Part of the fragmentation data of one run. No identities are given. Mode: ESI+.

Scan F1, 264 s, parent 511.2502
[511.2564,100];[509.3030,79];[301.1742,48];[125.0971,47];[475.3061,40];[313.2039,38];[167.0993,34];[282.2070,34];[174.1380,33];[221.1517,32];[279.2074,32];[490.3361,32];[163.1213,30];[258.1085,30];[267.1148,30];[133.1053,30];[182.1031,29];[337.1639,29];[452.1703,29];[507.4968,28];[183.1062,27];[225.1499,27]

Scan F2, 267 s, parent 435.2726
[435.2702,100];[433.2550,27];[255.2302,21];[227.1307,18];[389.2961,13];[415.1812,13];[416.2328,12];[101.0620,11];[433.3008,11];[245.1347,11];[283.1209,11];[129.0922,9];[158.0978,9];[332.1872,9];[123.0861,9];[127.0436,9];[157.0891,9];[178.0677,9];[241.1423,9];[265.1076,9];[267.1804,9];[109.0639,9]

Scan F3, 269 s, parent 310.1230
[310.1248,100];[166.9562,71];[100.0211,70];[293.2143,53];[254.0625,41];[95.0830,39];[294.2101,39];[275.2037,39];[293.1732,37];[223.0184,34];[211.1703,31];[279.0817,30];[93.0710,28];[116.0166,26];[290.1644,25];[161.1348,23];[81.0690,22];[161.0994,22];[200.1622,22];[207.1360,22];[107.0872,22];[118.0302,22]

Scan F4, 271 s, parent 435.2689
[435.2721,100];[433.2574,20];[241.1454,6];[245.1406,5];[377.1827,5];[227.1283,4];[421.2566,4];[249.1493,4];[107.0833,3];[109.1020,3];[268.2690,3];[308.2194,3];[245.1195,3];[405.2272,3];[171.1003,3];[209.1155,3];[147.1102,3];[181.0573,3];[223.0512,3];[396.1425,3];[397.2690,3];[400.2954,3]

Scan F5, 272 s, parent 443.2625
[425.2536,100];[217.1427,87];[283.1554,66];[163.1124,44];[83.0485,31];[133.0663,29];[227.1236,26];[426.2536,26];[163.0797,22];[229.1492,22];[409.2569,22];[409.2184,20];[155.1073,20];[302.1693,20];[123.1247,19];[441.2788,17];[125.0968,17];[240.2308,17];[427.2383,17];[209.1259,16];[239.1711,16];[164.1188,16]

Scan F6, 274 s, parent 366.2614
[331.1790,100];[221.1575,96];[182.1972,87];[267.1671,85];[348.2536,83];[143.0683,81];[307.2026,81];[163.1506,77];[347.1825,67];[121.0443,63];[152.1526,60];[125.0985,58];[187.1469,58];[191.0905,58];[303.1982,58];[307.1747,58];[348.2122,58];[173.1172,56];[123.0444,54];[161.0765,54];[173.0883,54];[277.2242,54]

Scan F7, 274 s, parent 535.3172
[535.3188,100];[533.3167,92];[533.2792,69];[231.1320,37];[211.1853,35];[333.2122,35];[209.1125,33];[335.1864,31];[293.1724,31];[517.3005,30];[134.0490,29];[373.1836,28];[401.2160,28];[267.1535,27];[374.2180,26];[145.0498,25];[174.1143,24];[233.1169,24];[99.0801,23];[124.1356,23];[127.0728,23];[184.1458,23]

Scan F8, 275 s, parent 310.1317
[310.1334,100];[163.1151,27];[293.2129,27];[169.1210,24];[197.0859,24];[109.0957,23];[95.0489,23];[117.0916,23];[93.0700,22];[195.1421,22];[111.1207,21];[191.1043,21];[193.1617,20];[308.2157,20];[99.0818,19];[291.1944,19];[159.1211,18];[161.1347,18];[213.1143,18];[227.1594,18];[155.1023,17];[125.0559,17]

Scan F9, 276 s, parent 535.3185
[535.3162,100];[533.3109,71];[477.2808,32];[227.1671,29];[369.2304,28];[393.2303,27];[190.1365,25];[165.0282,23];[387.2014,23];[397.2484,23];[196.0835,23];[144.1087,22];[179.1110,21];[245.1402,21];[333.9099,21];[137.0609,21];[245.1001,21];[189.0698,20];[195.1115,20];[345.1850,20];[395.2866,20];[176.1172,20]

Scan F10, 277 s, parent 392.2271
[113.0588,100];[114.0656,38];[392.2269,34];[377.2684,23];[114.0876,10];[143.1064,10];[319.1564,10];[378.2390,10];[227.1594,9];[357.3499,9];[237.1467,9];[105.0486,9];[190.1172,9];[243.1006,9];[211.1014,8];[123.0794,8];[197.1586,8];[226.1310,8];[99.0818,8];[298.2425,8];[374.2256,8];[375.2130,8]

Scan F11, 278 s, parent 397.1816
[397.1825,100];[378.2691,9];[377.2611,7];[290.1676,6];[189.1108,6];[348.1081,6];[99.0441,5];[359.2296,5];[280.1911,5];[129.0515,5];[173.1277,5];[263.1722,5];[297.2288,5];[125.0892,5];[139.1085,5];[179.1010,5];[287.2339,5];[351.1467,5];[395.2915,5];[213.1463,5];[109.1000,5];[184.0729,5]

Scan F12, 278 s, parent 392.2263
[113.0595,100];[392.2231,27];[380.2403,21];[237.1601,20];[380.7336,20];[155.1098,18];[171.1133,18];[218.1206,16];[340.2278,16];[123.0829,16];[261.1859,15];[149.0975,14];[373.2170,14];[229.1462,14];[267.1609,14];[314.2303,14];[233.1207,13];[262.1168,13];[275.1533,13];[277.2077,13];[374.2180,13];[143.0826,13]

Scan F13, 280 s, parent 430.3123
[413.2535,100];[243.1592,94];[245.1401,74];[395.2783,64];[227.1273,53];[189.1183,32];[183.1382,31];[202.1109,29];[223.1344,28];[187.1363,26];[173.0596,25];[333.1644,25];[213.0591,24];[399.2360,24];[219.0805,24];[265.1758,23];[278.2232,23];[341.2535,22];[428.2539,22];[430.3090,22];[147.1005,22];[171.1133,22]

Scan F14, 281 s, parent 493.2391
[493.2393,100];[249.1082,32];[305.1350,18];[477.3213,11];[491.2905,10];[107.0894,10];[474.2970,9];[183.0996,9];[95.0499,8];[145.1024,8];[456.2515,8];[490.3973,8];[125.0580,8];[303.1772,7];[491.2546,7];[247.1506,7];[209.1198,7];[185.0874,6];[275.2018,6];[283.1453,6];[125.1003,6];[140.0778,6]

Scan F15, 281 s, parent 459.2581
[227.1248,100];[457.2231,92];[441.2406,68];[271.1525,65];[167.1080,63];[459.2562,56];[277.2141,51];[193.0804,48];[285.1651,48];[427.2625,48];[427.3737,48];[183.1310,47];[97.0622,45];[117.0699,44];[191.1069,44];[210.1013,44];[261.1777,44];[307.1605,43];[424.2218,41];[121.1055,40];[143.1134,40];[439.1375,40]

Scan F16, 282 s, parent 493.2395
[493.2385,100];[491.2734,30];[249.1039,27];[99.0447,15];[167.1083,15];[185.1148,15];[155.0777,14];[189.0755,14];[225.1186,14];[207.1018,13];[168.1462,13];[203.1401,13];[460.7654,13];[125.0887,12];[157.1080,12];[275.1759,12];[299.1171,12];[472.1805,12];[139.1134,12];[184.1028,12];[271.0914,12];[289.1410,12]

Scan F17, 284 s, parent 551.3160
[551.3129,100];[549.3028,82];[335.1809,74];[549.3717,53];[251.1201,49];[393.2183,39];[249.1523,34];[123.0419,32];[333.1644,29];[291.1577,26];[533.3076,23];[245.1367,22];[435.2287,21];[93.0683,20];[99.0719,19];[107.0853,19];[121.0312,19];[187.1088,19];[225.1709,19];[329.2213,19];[434.6964,19];[111.0787,19]

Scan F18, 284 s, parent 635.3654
[633.3582,100];[635.3660,52];[177.1124,37];[601.3415,34];[415.2372,31];[121.1035,30];[456.2406,30];[445.2521,30];[583.3209,30];[618.3546,29];[290.2749,28];[215.1163,28];[121.0443,27];[181.0834,27];[355.2300,27];[305.1607,26];[335.2156,26];[239.0963,25];[355.1823,25];[369.2113,25];[445.7187,25];[615.3702,25]

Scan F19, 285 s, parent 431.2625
[227.1297,100];[413.2441,55];[245.1375,53];[243.1622,42];[187.1372,38];[269.1725,35];[414.2535,35];[314.1768,34];[415.2440,31];[246.1381,29];[268.1704,29];[223.1369,27];[227.1636,27];[229.1413,26];[228.1250,24];[213.1175,24];[97.0680,23];[412.2721,23];[129.0806,22];[125.0912,22];[211.1358,22];[395.2224,22]

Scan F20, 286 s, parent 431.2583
[227.1220,100];[187.1324,90];[189.1158,87];[415.2469,86];[243.1647,81];[413.2489,80];[396.2704,71];[429.1889,69];[262.1136,60];[411.2425,60];[228.1324,59];[125.1005,57];[95.0545,56];[349.2349,54];[422.7468,53];[230.1678,51];[395.2844,51];[95.0869,50];[159.1186,50];[215.1163,50];[322.6741,50];[381.2662,49]

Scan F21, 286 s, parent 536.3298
[518.3272,100];[184.0720,58];[536.3285,47];[534.3198,45];[533.3082,30];[419.2490,26];[519.3222,23];[174.0959,21];[209.1518,19];[516.3088,19];[104.1030,16];[293.1708,16];[305.1850,16];[199.1462,15];[167.0709,15];[227.1266,15];[236.1205,14];[483.4808,14];[181.0887,14];[501.3211,14];[133.0884,14];[86.0981,13]

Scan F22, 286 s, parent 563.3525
[563.3541,100];[561.3323,74];[245.1371,32];[137.0585,28];[545.3369,28];[527.3233,24];[217.1430,24];[373.2186,23];[507.3248,23];[359.2084,22];[189.1121,21];[363.1687,20];[227.1294,19];[359.2386,19];[176.1463,17];[371.2416,17];[529.3014,17];[109.0604,17];[373.1901,17];[512.2930,17];[294.1707,17];[431.2693,17]

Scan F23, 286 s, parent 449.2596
[449.2583,100];[351.2191,38];[121.0424,36];[177.1282,31];[447.2380,29];[447.2710,26];[150.1011,22];[165.0640,22];[223.0600,20];[447.1953,20];[241.1453,20];[107.0482,19];[249.1540,19];[307.1468,19];[439.8142,19];[209.1586,19];[228.0578,19];[373.2170,19];[434.3061,19];[103.0498,18];[139.0479,18];[139.1074,18]

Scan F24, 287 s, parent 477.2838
[475.2715,100];[245.1396,55];[133.1007,29];[459.3177,29];[443.2722,28];[101.0701,27];[251.2100,26];[425.4413,25];[397.2276,24];[93.0702,24];[437.1786,24];[441.2437,23];[177.0938,22];[123.0795,22];[139.0526,22];[167.0761,22];[179.0710,22];[319.1992,22];[334.2157,22];[339.2478,22];[393.1830,22];[427.2702,22]

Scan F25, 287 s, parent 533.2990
[184.0756,100];[531.2882,52];[335.1840,50];[500.2997,38];[104.1049,37];[531.3212,32];[249.1397,30];[518.3235,30];[327.1900,28];[477.3022,27];[503.2972,25];[251.1145,24];[182.1273,22];[259.1301,22];[321.1055,22];[163.1181,21];[257.1910,21];[283.1645,21];[517.3177,21];[107.0894,21];[291.1930,20];[477.5395,20]

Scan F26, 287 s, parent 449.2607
[449.2593,100];[447.2316,58];[431.2485,53];[434.2803,38];[137.1006,35];[433.2614,31];[327.0749,29];[413.2360,28];[289.0595,27];[127.1110,26];[223.1672,26];[184.0730,25];[227.1333,25];[415.2353,25];[293.1198,24];[447.2704,24];[191.0957,24];[196.0999,24];[375.1664,24];[407.1136,24];[211.1334,23];[231.1355,23]

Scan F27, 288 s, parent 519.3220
[519.3293,100];[517.2766,29];[517.3176,20];[419.2444,18];[461.2553,14];[502.3239,13];[173.1293,12];[501.3064,12];[517.2463,12];[165.0897,11];[329.2105,11];[472.3014,11];[127.0760,11];[245.1254,11];[184.0703,10];[121.1057,10];[157.1029,9];[189.1383,9];[215.1310,9];[400.1718,9];[123.0464,9];[311.2018,9]

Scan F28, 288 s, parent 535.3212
[535.3227,100];[184.0757,40];[533.3077,28];[518.3232,26];[227.1235,20];[519.3237,20];[177.1256,16];[257.1869,16];[209.1126,16];[291.1558,16];[279.1694,15];[515.2850,15];[533.3819,14];[171.1003,13];[393.2241,13];[519.3872,13];[98.1050,12];[457.2025,12];[131.0874,12];[219.1483,12];[335.1794,12];[223.0958,11]

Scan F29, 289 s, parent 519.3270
[519.3257,100];[517.3110,19];[147.0883,18];[261.1052,15];[335.1809,14];[183.1013,13];[503.3325,13];[97.0642,12];[213.1112,12];[365.1317,12];[245.1397,12];[169.0872,11];[171.0819,11];[216.1894,11];[194.1112,11];[83.0479,11];[109.0686,10];[193.1302,10];[356.1949,10];[363.1745,10];[409.1689,10];[228.2411,10]

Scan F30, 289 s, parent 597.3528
[597.3604,100];[595.3393,52];[409.2539,21];[351.2024,19];[565.3010,19];[189.1107,17];[595.2798,17];[543.3342,16];[237.1552,15];[227.1499,15];[354.2529,15];[263.1637,14];[579.3590,14];[93.0951,14];[293.1706,14];[337.1892,14];[353.2256,14];[401.1320,14];[537.3163,14];[177.1293,13];[343.1025,13];[460.7388,13]

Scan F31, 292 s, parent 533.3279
[184.0730,100];[345.2260,76];[531.2805,68];[515.3118,66];[227.1315,57];[123.1236,48];[203.1249,48];[389.2164,47];[531.3318,47];[359.2175,46];[516.3278,46];[229.0934,44];[283.1689,43];[518.3289,43];[405.1707,41];[247.1413,40];[293.2068,40];[130.0942,38];[212.1443,38];[239.1752,38];[374.2256,38];[305.1863,37]

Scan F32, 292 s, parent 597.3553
[597.3544,100];[595.3345,64];[125.0959,41];[437.2189,24];[524.3320,23];[409.1844,20];[154.1093,18];[277.1844,18];[410.1930,18];[123.0446,17];[183.1122,17];[305.1691,16];[427.3039,16];[545.3953,16];[580.3618,16];[581.3265,16];[99.0433,15];[175.1037,15];[345.1567,15];[95.0868,15];[200.0887,15];[205.1287,15]

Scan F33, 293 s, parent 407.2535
[407.2504,100];[121.0387,40];[389.2418,32];[156.0733,13];[139.0519,12];[164.1592,12];[243.0939,12];[285.2219,12];[215.0633,12];[391.2568,12];[143.0680,11];[333.2146,11];[157.1275,11];[160.0894,11];[298.1869,10];[169.1207,10];[215.1743,10];[249.0826,10];[243.1746,10];[292.1890,10];[138.1024,9];[405.2393,9]

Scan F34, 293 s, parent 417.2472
[227.1259,100];[399.2363,71];[189.1102,45];[245.1377,42];[229.1380,35];[207.1355,33];[109.1007,32];[335.2202,29];[154.1288,22];[260.9794,22];[194.0943,20];[191.1063,20];[139.0307,19];[204.1483,19];[257.1937,19];[259.1713,19];[109.0643,19];[119.0749,19];[127.1085,19];[333.1943,19];[415.6879,19];[317.2170,18]

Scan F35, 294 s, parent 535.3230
[535.3197,100];[533.3040,73];[184.0709,54];[245.1407,24];[521.3396,24];[333.2037,23];[533.2322,23];[515.3014,18];[421.2609,17];[387.2263,16];[358.1968,16];[101.0639,16];[104.1142,16];[205.1198,16];[243.1601,16];[272.1540,16];[387.1480,16];[393.2242,16];[273.1965,15];[231.1261,15];[293.1805,15];[312.1011,15]

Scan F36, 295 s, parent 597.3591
[597.3563,100];[595.3426,55];[236.0967,23];[439.2317,22];[205.1239,22];[237.1475,20];[291.1993,18];[559.3569,17];[544.3676,17];[278.1065,16];[209.1450,16];[227.1620,16];[319.2413,16];[578.3812,16];[209.0805,16];[353.1890,16];[378.1417,15];[306.1768,15];[323.2068,14];[427.2185,14];[163.1199,14];[171.1026,14]

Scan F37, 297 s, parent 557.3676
[373.2209,100];[543.3121,83];[231.1250,72];[213.1136,62];[125.0948,56];[189.1108,55];[171.1042,49];[245.1396,44];[335.1844,41];[385.2249,40];[401.2125,40];[441.2526,39];[309.1860,38];[355.2119,38];[523.3560,37];[209.1537,35];[555.2731,33];[353.1755,29];[279.1604,27];[293.2099,27];[387.2420,27];[415.2277,27]

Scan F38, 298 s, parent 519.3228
[517.3053,100];[333.1642,52];[431.2691,40];[359.2413,37];[401.7625,37];[277.1436,34];[283.1510,31];[499.2896,30];[311.1981,30];[246.0467,28];[203.1029,27];[516.3359,27];[192.1435,26];[133.1029,25];[179.1109,25];[213.1142,25];[257.1143,25];[451.3023,25];[214.1679,24];[269.1566,24];[447.1574,24];[109.0640,23]

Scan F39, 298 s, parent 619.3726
[619.3735,100];[617.3726,44];[601.3564,42];[227.1278,40];[245.1382,32];[583.3463,30];[602.3651,29];[159.1035,29];[413.2585,28];[355.2097,25];[125.0983,23];[459.2771,22];[259.1556,21];[431.2586,21];[171.1016,19];[416.2199,19];[369.2220,19];[441.2460,18];[519.7454,18];[604.3622,18];[415.2306,17];[583.2386,17]

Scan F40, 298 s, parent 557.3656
[227.1275,100];[543.3173,99];[373.2192,95];[385.2264,86];[213.1134,82];[387.2443,79];[369.2323,74];[245.1413,67];[415.2392,65];[209.1547,62];[523.3573,60];[194.1183,55];[543.3969,54];[125.0962,50];[355.2248,49];[537.3005,49];[503.3326,48];[226.1190,47];[555.3342,45];[235.1677,42];[401.2200,41];[277.1711,40]

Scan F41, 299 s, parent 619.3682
[413.2530,100];[227.1282,74];[415.2279,70];[565.3427,56];[335.1848,51];[171.1054,50];[617.3602,50];[387.2516,50];[431.2525,50];[417.2588,48];[228.1247,47];[585.3329,45];[251.1649,43];[128.0782,42];[583.3358,42];[601.3616,42];[584.3500,41];[349.1996,39];[599.3538,39];[126.0877,37];[129.0582,36];[165.0926,34]

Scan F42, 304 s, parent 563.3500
[563.3541,100];[561.3391,45];[293.1506,26];[530.3489,25];[267.1622,23];[373.2182,22];[245.1334,19];[504.2944,19];[387.2192,19];[543.3161,19];[419.2442,19];[547.3367,18];[362.6554,18];[560.3279,18];[347.2321,17];[127.0774,17];[227.1284,17];[525.3426,16];[151.0738,16];[173.1252,16];[527.2963,16];[169.1004,16]

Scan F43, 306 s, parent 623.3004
[623.3027,100];[621.3965,24];[621.3118,19];[620.3714,14];[437.2119,13];[621.3604,12];[245.0696,12];[199.1402,10];[209.0785,10];[621.4742,9];[435.2051,9];[465.2635,9];[173.1217,8];[350.1914,8];[167.1041,7];[438.2170,7];[184.0753,7];[193.1134,7];[125.0668,7];[249.1378,7];[289.1571,7];[397.2403,7]

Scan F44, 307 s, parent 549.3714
[549.3716,100];[547.3517,50];[227.1183,20];[193.1255,17];[530.3451,16];[83.0479,14];[497.3320,13];[531.3251,13];[343.2189,13];[547.2800,13];[279.1537,12];[109.1101,12];[323.1818,12];[469.2715,12];[529.3250,12];[509.3280,12];[546.2928,12];[256.1474,11];[267.1475,11];[323.2478,11];[413.2798,11];[173.0907,11]

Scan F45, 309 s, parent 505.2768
[317.1734,100];[505.2766,67];[503.2904,44];[318.1777,38];[293.2086,24];[503.3359,24];[503.3188,19];[317.1318,18];[96.0525,18];[173.1250,18];[267.1576,18];[161.0942,16];[249.1428,16];[108.0871,15];[175.0642,15];[198.1217,15];[440.3322,15];[445.2939,15];[471.3364,15];[99.0467,15];[159.1010,14];[245.1417,14]

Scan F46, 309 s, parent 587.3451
[227.1295,100];[587.3516,51];[585.3259,46];[143.1087,40];[265.1400,35];[359.2021,35];[155.1108,34];[245.1371,34];[413.2263,34];[189.1092,33];[399.2359,33];[553.3398,32];[363.2658,31];[585.3625,31];[95.0817,29];[569.2985,29];[519.1781,28];[555.3458,28];[333.2165,27];[383.2217,26];[160.1275,25];[584.3096,25]

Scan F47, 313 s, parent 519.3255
[519.3272,100];[517.3098,90];[167.1074,46];[517.2769,39];[499.3254,35];[270.1251,29];[293.2177,29];[123.0481,28];[207.1420,27];[139.0406,27];[282.1203,24];[461.2444,24];[139.1111,23];[500.2956,23];[149.0612,22];[222.1541,22];[343.2102,22];[488.2310,22];[333.1612,22];[352.6677,22];[217.1572,21];[317.1862,21]

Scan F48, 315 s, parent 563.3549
[563.3566,100];[561.3354,65];[561.2919,38];[125.0939,28];[560.3108,25];[505.3133,24];[447.2783,23];[431.3070,23];[295.1659,22];[359.2409,22];[473.3106,22];[173.1095,20];[215.1287,20];[347.2173,20];[189.1357,20];[360.2361,20];[455.2122,20];[109.1063,19];[123.0398,19];[249.1965,19];[542.3191,19];[560.7644,19]

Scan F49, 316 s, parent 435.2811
[435.2837,100];[417.2743,65];[237.1141,17];[418.2819,16];[173.1172,16];[335.2176,15];[201.1606,14];[137.0912,14];[415.2624,13];[177.1335,13];[202.1278,13];[162.1043,12];[335.1848,12];[425.6794,12];[207.1646,11];[347.1909,11];[420.3058,11];[123.0485,11];[111.0787,10];[167.0735,10];[217.1598,10];[282.1768,10]

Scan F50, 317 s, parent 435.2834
[435.2793,100];[417.2726,28];[415.2643,23];[121.0386,20];[418.2751,20];[243.1407,19];[282.1397,19];[278.1797,18];[121.1055,17];[385.7585,17];[276.1573,16];[119.0846,16];[175.0957,15];[90.0555,14];[189.1627,14];[151.1102,14];[209.1526,14];[277.2239,14];[412.1350,14];[109.0977,13];[165.0792,13];[137.0560,13]

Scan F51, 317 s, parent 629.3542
[611.3387,100];[369.2282,62];[227.1269,61];[189.1135,52];[469.2445,48];[125.0951,46];[254.1550,42];[441.2471,42];[595.3845,40];[629.3575,38];[470.2423,37];[612.3345,36];[151.1151,34];[617.6082,33];[299.1302,30];[387.2388,29];[613.3497,29];[459.2581,28];[577.3998,28];[101.0579,28];[417.2122,28];[627.3540,27]

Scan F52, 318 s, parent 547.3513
[547.3591,100];[545.3333,32];[529.3503,30];[363.2183,23];[135.1231,20];[227.1300,17];[259.1685,17];[447.2708,16];[326.2681,16];[228.1507,15];[189.1136,15];[258.1945,14];[139.0285,14];[345.1696,14];[348.7025,14];[249.1530,13];[237.1322,13];[289.1776,13];[511.2896,13];[143.1022,13];[166.0632,13];[367.2227,13]

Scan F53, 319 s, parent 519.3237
[519.3280,100];[517.3105,50];[217.0983,34];[503.3056,22];[131.0843,21];[183.1149,21];[199.1129,21];[211.1449,21];[101.0661,20];[116.0702,20];[173.1225,20];[280.1366,20];[235.1221,19];[261.1312,19];[290.1745,19];[155.1123,18];[239.0901,18];[364.6794,18];[379.1732,18];[331.1465,18];[383.2637,18];[483.3560,18]

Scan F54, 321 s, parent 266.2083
[95.0829,100];[112.1031,66];[191.1454,64];[249.1553,54];[229.1566,52];[99.0460,48];[99.0738,46];[219.2276,43];[121.0617,39];[97.1053,38];[80.0215,36];[127.1108,36];[100.1132,34];[167.1042,34];[157.0877,31];[230.1736,29];[249.1206,28]

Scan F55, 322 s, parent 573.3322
[261.1083,100];[227.1289,99];[337.1038,70];[557.3290,66];[385.2200,58];[245.1374,55];[338.1053,49];[415.2338,46];[555.3462,46];[570.3246,36];[277.1709,36];[398.2255,34];[571.2921,34];[399.2409,34];[139.0825,33];[189.1136,33];[279.1893,33];[369.2159,32];[245.1041,32];[293.2065,30];[228.1289,29];[233.0529,29]

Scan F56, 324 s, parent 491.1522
[334.0960,100];[105.0328,20];[149.0597,17];[475.1068,17];[335.0989,11];[371.0798,10];[389.0919,8];[267.0547,8];[372.0842,7];[249.0421,6];[319.0487,4];[215.0235,4];[282.0829,4];[489.2816,4];[476.1041,3];[273.0733,3];[327.0548,3];[285.0630,3];[150.0626,3];[489.3357,3];[336.0954,3];[157.0927,3]

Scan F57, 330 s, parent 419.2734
[419.2760,100];[399.2389,53];[245.1430,32];[109.1006,29];[400.2400,18];[245.0759,17];[417.2622,17];[95.0498,16];[189.1112,16];[229.1429,16];[227.1266,15];[173.1174,14];[197.1192,14];[110.1046,13];[209.1324,13];[251.2119,13];[259.1521,13];[398.7222,13];[157.0476,13];[172.1017,13];[269.1432,13];[211.1335,12]

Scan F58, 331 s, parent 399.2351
[399.2337,100];[227.1201,28];[193.1191,26];[229.1575,22];[249.0734,21];[228.1237,21];[173.1255,20];[379.2420,20];[169.0846,19];[91.0542,18];[97.0622,18];[113.0624,18];[117.0677,18];[141.0931,18];[245.0635,17];[347.2388,17];[363.2123,17];[143.1086,16];[173.0936,16];[189.1097,16];[210.1128,16];[354.2543,16]

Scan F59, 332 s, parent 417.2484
[399.2352,100];[245.1412,66];[283.1443,49];[171.1028,43];[245.1074,41];[174.1195,38];[306.1632,37];[125.0956,34];[141.0909,33];[304.1992,31];[383.2362,31];[227.1312,30];[229.1464,30];[406.1534,30];[203.1284,29];[230.1738,29];[293.2355,29];[363.2468,29];[401.2825,29];[415.2558,29];[397.2170,28];[178.9990,27]

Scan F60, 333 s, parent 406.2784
[371.2426,100];[245.1412,89];[227.1276,47];[372.2458,46];[189.1104,43];[158.1253,35];[201.1489,31];[253.1097,31];[277.1744,30];[247.1444,29];[183.1418,28];[163.1150,27];[227.1751,27];[240.1411,26];[290.1437,26];[372.1981,26];[393.1749,26];[123.0397,25];[248.1348,25];[391.1386,25];[177.1202,25];[228.1299,25]

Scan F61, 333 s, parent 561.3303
[561.3320,100];[227.1237,81];[543.3080,52];[523.3626,48];[542.3674,43];[143.1081,42];[401.2320,42];[353.1983,38];[399.2358,37];[541.3301,37];[559.3138,36];[245.1407,33];[282.1466,32];[201.1334,31];[279.1717,31];[123.0783,29];[151.1152,28];[277.2275,28];[490.2917,28];[127.0772,28];[165.1305,28];[95.0866,26]

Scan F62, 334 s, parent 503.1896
[149.0607,100];[193.0894,59];[293.0957,45];[337.1274,39];[501.3273,34];[175.1091,26];[150.0653,25];[107.0853,21];[239.0901,20];[501.2442,19];[345.1754,18];[105.0351,17];[149.1316,17];[177.0938,17];[445.2941,17];[337.1968,16];[398.2260,16];[279.2639,16];[367.2814,16];[483.2138,16];[189.0972,15];[215.1280,15]

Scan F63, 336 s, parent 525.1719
[525.1741,100];[507.3334,49];[523.3279,37];[149.1342,35];[309.6793,32];[507.3817,32];[465.3037,30];[181.1184,30];[489.4463,29];[99.0443,27];[109.1015,27];[207.1219,27];[183.0964,26];[184.0691,26];[133.1055,25];[155.0963,25];[171.0692,25];[193.1611,25];[195.1257,25];[295.2241,25];[511.3224,25];[228.1303,25]

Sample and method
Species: Homo sapiens
Acquired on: maXis
Time: Week 12
Method: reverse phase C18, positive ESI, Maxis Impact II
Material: skin swab, chest
Clinical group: healthy
Title: Lululemon clothes study
MassIVE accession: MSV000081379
